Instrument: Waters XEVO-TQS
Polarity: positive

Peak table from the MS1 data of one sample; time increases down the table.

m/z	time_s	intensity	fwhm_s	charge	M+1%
138.036	30	2.7e7	14	-	-
138.164	30	2.7e7	12	-	-
307.471	30	2.7e7	8	-	-
137.652	30	2.6e7	10	-	-
137.780	30	2.5e7	14	-	-
291.207	30	2.4e7	6	-	-
137.908	30	2.4e7	8	-	-
307.535	30	2.4e7	8	-	-
290.823	30	2.3e7	8	-	-
137.844	30	2.3e7	10	-	-
269.116	30	2.3e7	8	-	-
136.371	30	2.3e7	10	-	-
290.951	30	2.2e7	6	-	-
138.100	30	2.1e7	12	-	-
268.860	30	2.1e7	6	-	-
291.271	30	2.0e7	6	-	-
290.695	30	1.9e7	8	-	-
138.228	30	1.9e7	10	-	-
291.335	30	1.9e7	6	-	-
138.356	30	1.9e7	12	-	-
138.292	30	1.7e7	12	-	-
307.599	30	1.6e7	10	-	-
136.307	30	1.5e7	8	-	-
138.420	30	1.4e7	8	-	-
153.213	32	3.2e7	8	-	-
153.021	32	3.0e7	8	-	-
153.149	32	3.0e7	8	-	-
152.893	32	2.9e7	14	-	-
153.085	32	2.9e7	10	-	-
152.957	32	2.7e7	16	-	-
152.829	32	2.7e7	14	-	-
152.765	32	2.5e7	8	-	-
152.701	32	2.3e7	8	-	-
152.637	32	2.1e7	10	-	-
153.405	32	1.9e7	8	-	-
153.789	32	1.8e7	8	-	-
154.174	32	1.7e7	8	-	-
154.238	32	1.7e7	8	-	-
153.918	32	1.6e7	8	-	-
152.573	32	1.6e7	10	-	-
152.189	32	1.6e7	14	-	-
153.854	32	1.6e7	8	-	-
153.469	32	1.6e7	8	-	-
151.932	32	1.5e7	10	-	-
154.302	32	1.4e7	8	-	-
151.868	32	1.4e7	12	-	-
152.124	32	1.3e7	12	-	-
151.740	32	1.3e7	8	-	-
153.725	32	1.3e7	8	-	-
151.804	32	1.2e7	18	-	-
152.381	32	1.0e7	12	-	-
126.189	32	6.2e6	14	-	-
153.341	34	3.0e7	14	-	-
153.277	34	2.5e7	8	-	-
152.060	34	1.5e7	12	-	-
151.996	34	1.4e7	12	-	-
152.317	34	1.1e7	10	-	-
126.061	34	8.3e6	8	-	-
105.120	36	4.4e6	8	-	-
124.075	38	1.1e8	12	-	-
123.883	38	1.1e8	12	-	-
123.947	38	1.1e8	12	-	-
123.563	38	1.1e8	10	-	-
124.011	38	1.1e8	12	-	-
124.139	38	1.1e8	12	-	-
124.204	38	1.0e8	10	-	-
123.819	38	9.9e7	12	-	-
123.691	38	9.8e7	10	-	-
123.755	38	9.6e7	12	-	-
124.268	38	9.3e7	12	-	-
123.627	38	9.3e7	12	-	-
124.332	38	7.8e7	12	-	-
124.396	38	6.6e7	12	-	-
79.951	38	4.5e7	10	-	-
80.015	38	4.4e7	10	-	-
79.887	38	4.4e7	12	-	-
80.207	38	4.2e7	12	-	-
80.271	38	4.2e7	12	-	-
79.759	38	4.1e7	10	-	-
79.823	38	4.0e7	12	-	-
80.079	38	4.0e7	10	-	-
80.143	38	3.9e7	10	-	-
124.460	38	3.9e7	12	-	-
79.695	38	3.3e7	10	-	-
79.631	38	3.0e7	12	-	-
96.090	38	2.6e7	8	-	-
95.962	38	2.5e7	8	-	-
96.026	38	2.4e7	8	-	-
96.154	38	2.3e7	8	-	-
96.218	38	2.3e7	10	-	-
95.834	38	2.2e7	8	-	-
95.898	38	2.2e7	10	-	-
95.705	38	2.1e7	10	-	-
79.567	38	2.1e7	8	-	-
96.282	38	2.1e7	10	-	-
124.524	38	2.1e7	10	-	-
80.399	38	2.1e7	8	-	-
96.346	38	1.7e7	8	-	-
95.577	38	1.6e7	8	-	-
125.036	38	8.6e6	12	-	-
